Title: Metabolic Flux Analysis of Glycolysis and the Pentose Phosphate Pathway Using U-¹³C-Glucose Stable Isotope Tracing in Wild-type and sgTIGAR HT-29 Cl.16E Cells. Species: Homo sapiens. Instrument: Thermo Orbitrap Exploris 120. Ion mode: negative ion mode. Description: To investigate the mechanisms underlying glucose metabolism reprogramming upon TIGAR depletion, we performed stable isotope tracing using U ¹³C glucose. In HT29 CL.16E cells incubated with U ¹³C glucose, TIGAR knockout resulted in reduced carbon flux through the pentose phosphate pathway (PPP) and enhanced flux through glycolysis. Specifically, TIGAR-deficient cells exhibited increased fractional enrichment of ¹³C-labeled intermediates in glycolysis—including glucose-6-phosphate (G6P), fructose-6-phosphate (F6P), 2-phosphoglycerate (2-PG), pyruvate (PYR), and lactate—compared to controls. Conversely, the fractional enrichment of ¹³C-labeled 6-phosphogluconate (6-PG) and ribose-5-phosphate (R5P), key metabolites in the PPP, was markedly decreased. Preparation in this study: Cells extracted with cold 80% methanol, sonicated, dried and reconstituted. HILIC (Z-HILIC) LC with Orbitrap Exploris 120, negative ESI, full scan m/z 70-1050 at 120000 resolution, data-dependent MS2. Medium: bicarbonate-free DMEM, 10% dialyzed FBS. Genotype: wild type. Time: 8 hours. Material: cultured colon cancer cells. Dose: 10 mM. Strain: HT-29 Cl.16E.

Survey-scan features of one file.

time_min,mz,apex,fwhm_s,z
5.36,184.971,2.3e5,2,-
5.36,533.097,2.2e5,2,-
5.36,355.043,2.1e5,3,-
5.36,377.025,1.9e5,2,-
5.36,93.009,1.8e5,55,-
5.36,379.032,1.8e5,1,-
5.36,183.971,1.3e6,3,1
5.36,170.034,1.1e6,2,-
5.36,231.099,8.0e5,2,-
5.36,343.083,5.8e5,2,-
5.36,147.043,4.7e5,2,-
5.36,187.984,4.1e5,2,-
5.36,344.086,3.1e5,2,-
5.36,156.996,2.8e5,2,-
5.36,325.115,2.6e5,2,-
5.36,265.148,2.5e5,2,-
5.36,444.080,2.4e5,2,-
5.36,534.100,2.3e5,2,-
5.36,353.037,1.9e5,1,-
5.36,407.569,1.8e5,4,-
5.37,195.033,1.7e6,3,-
5.37,200.986,1.6e6,2,-
5.37,117.010,1.5e6,1,-
5.37,330.077,7.6e5,2,-
5.37,199.056,4.9e5,5,-
5.37,442.073,4.6e5,2,-
5.37,165.960,4.4e5,2,-
5.37,87.009,4.0e5,5,-
5.37,207.061,4.0e5,1,-
5.37,653.274,3.3e5,2,-
5.37,85.029,3.1e5,4,-
5.37,345.090,2.4e5,1,-
5.37,453.103,2.2e5,2,-
5.37,606.954,1.9e5,3,-
5.37,543.965,1.9e5,11,-
5.37,303.072,1.9e6,2,-
5.37,203.087,1.8e6,3,-
5.37,221.077,1.7e6,2,1
5.37,301.065,1.5e6,2,1
5.37,305.079,1.5e6,2,-
5.37,304.075,1.2e6,2,-
5.37,196.036,1.1e6,4,-
5.37,306.082,9.1e5,2,-
5.37,223.084,7.8e5,2,-
5.37,307.085,6.5e5,2,-
5.37,197.040,5.2e5,5,-
5.37,521.983,5.0e5,19,-
5.37,308.089,4.7e5,2,-
5.37,379.136,4.4e5,3,-
5.37,204.051,3.8e5,2,-
5.37,99.926,3.6e5,5,-
5.37,309.092,3.4e5,2,-
5.37,224.087,3.2e5,2,-
5.37,403.556,2.7e5,2,2
5.37,332.083,2.5e5,2,-
5.38,116.026,1.1e6,1,-
5.38,112.012,8.9e5,4,-
5.38,73.021,8.8e5,2,-
5.38,325.054,6.8e5,1,-
5.38,407.067,6.0e5,3,-
5.38,327.061,4.9e5,1,-
5.38,225.091,4.7e5,2,-
5.38,326.057,4.4e5,1,-
5.38,372.963,4.1e5,2,-
5.38,328.064,3.7e5,2,-
5.38,428.058,3.7e5,2,-
5.38,349.043,3.7e5,1,-
5.38,92.034,3.6e5,6,-
5.38,348.039,3.6e5,2,-
5.38,174.988,3.1e5,4,-
5.38,218.067,2.9e5,1,-
5.38,226.094,2.6e5,2,-
5.38,330.071,1.9e5,2,-
5.38,119.017,1.5e6,2,-
5.38,113.015,9.8e5,3,-
5.38,404.559,7.2e5,3,2
5.38,74.024,6.0e5,2,-
5.38,72.017,5.4e5,2,-
5.38,323.047,4.3e5,2,-
5.38,345.029,3.5e5,2,-
5.38,350.046,2.8e5,2,-
5.38,431.067,2.5e5,1,-
5.38,502.055,2.0e5,1,-
5.38,351.049,2.0e5,2,-
5.38,329.067,1.9e5,1,-
5.38,476.139,1.9e5,4,-
5.38,506.069,1.8e5,1,-
5.38,295.077,1.8e5,2,-
5.39,114.020,1.5e6,2,-
5.39,71.014,1.4e6,3,-
5.39,118.033,4.3e5,2,-
5.39,810.125,2.9e5,3,-
5.39,292.067,1.7e6,2,-
5.39,173.009,1.2e6,3,1
5.39,117.030,1.1e6,2,-
5.39,334.024,6.5e5,2,-
5.39,311.038,6.3e5,2,-
5.39,309.032,5.4e5,2,1
5.39,314.048,3.7e5,2,-
5.39,143.976,3.3e5,2,-
5.39,72.009,2.9e5,2,-
5.39,491.050,2.1e5,2,-
5.40,293.070,1.4e6,2,-
5.40,195.033,1.3e6,2,-
5.40,100.934,1.2e6,2,-
5.40,294.073,8.4e5,2,-
5.40,115.921,7.3e5,3,-
5.40,312.042,7.2e5,2,-
5.40,333.020,6.4e5,2,-
5.40,331.014,5.6e5,2,1
5.40,313.045,5.1e5,2,-
5.40,125.965,3.9e5,2,-
5.40,336.030,3.6e5,2,-
5.40,337.034,3.5e5,2,-
5.40,315.052,3.0e5,2,-
5.40,127.972,2.8e5,2,-
5.40,145.983,2.8e5,2,-
5.40,126.969,2.7e5,2,-
5.40,492.053,2.4e5,2,-
5.40,406.064,2.2e5,2,-
5.40,349.998,2.2e5,2,-
5.40,490.046,2.0e5,2,-
5.40,316.055,1.8e5,2,-
5.40,335.027,4.8e5,2,-
5.40,144.979,3.3e5,2,-
5.40,284.054,2.9e5,2,-
5.40,489.043,2.3e5,2,-
5.40,193.035,2.1e5,4,-
5.40,488.040,1.9e5,2,-
5.40,294.993,1.8e5,2,-
5.41,307.115,1.3e6,3,1
5.41,265.033,1.3e6,4,-
5.41,116.072,2.4e5,28,-
5.41,527.000,5.3e5,17,1
5.41,134.039,3.2e5,2,-
5.41,132.034,1.9e5,2,-
5.41,156.019,1.9e5,4,-
5.41,154.012,3.0e5,4,-
5.41,272.054,2.4e5,2,-
5.42,134.895,5.4e5,9,-
5.42,280.104,4.5e5,2,-
5.42,219.015,4.3e5,2,-
5.42,328.045,3.8e5,3,-
5.42,236.015,3.6e5,5,-
5.42,238.022,2.2e5,5,-
5.42,323.029,2.1e5,3,-
5.42,217.008,7.5e5,2,1
5.42,647.255,6.2e5,3,-
5.42,357.104,5.4e5,3,1
5.42,220.018,4.3e5,2,-
5.43,655.282,7.4e5,3,-
5.43,644.245,7.0e5,3,1
5.43,653.275,3.2e5,3,1
5.43,632.204,2.5e5,3,1
5.43,239.025,2.4e5,4,-
5.44,154.062,4.8e5,2,1
5.45,310.077,4.6e5,2,1
5.45,154.062,4.8e5,4,1
5.45,607.184,1.9e5,3,1
5.47,243.062,3.8e5,2,1
5.47,257.078,3.0e5,2,1
5.47,284.033,2.3e5,3,-
5.48,92.034,1.8e5,3,-
5.50,334.126,7.2e5,3,1
5.50,116.929,7.5e5,9,-
5.51,116.973,3.1e5,8,-
5.51,190.063,2.2e5,2,1
5.51,201.026,1.5e6,10,-
5.51,305.023,4.0e5,8,1
5.52,194.906,1.2e6,6,-
5.53,143.991,5.6e5,6,-
5.53,387.026,3.1e5,8,-
5.53,410.987,2.0e5,6,1
5.54,223.020,2.6e5,8,1
5.55,174.041,1.1e6,2,1
5.55,176.047,3.6e5,2,1
5.55,174.016,2.6e5,1,-
5.55,195.906,1.8e5,11,-
5.55,74.033,8.5e5,1,-
5.55,221.004,2.1e5,2,-
5.56,120.029,1.6e6,2,-
5.56,121.033,1.5e6,2,-
5.56,75.036,1.2e6,2,-
5.56,76.040,8.7e5,2,-
5.56,99.009,7.1e5,2,1
5.56,154.062,2.5e5,3,-
5.56,174.016,4.3e5,2,-
5.57,239.115,2.4e5,3,-
5.58,258.038,8.2e5,2,1
5.58,134.895,8.1e5,5,-
5.58,133.014,7.1e5,4,-
5.58,343.091,5.9e5,2,-
5.58,171.006,5.0e5,2,-
5.58,745.085,3.2e5,2,-
5.58,136.892,2.7e5,6,-
5.58,261.049,2.1e5,1,-
5.58,193.026,1.4e6,2,1
5.58,111.009,8.9e5,3,-
5.58,195.033,5.4e5,1,-
5.58,196.037,4.3e5,3,-
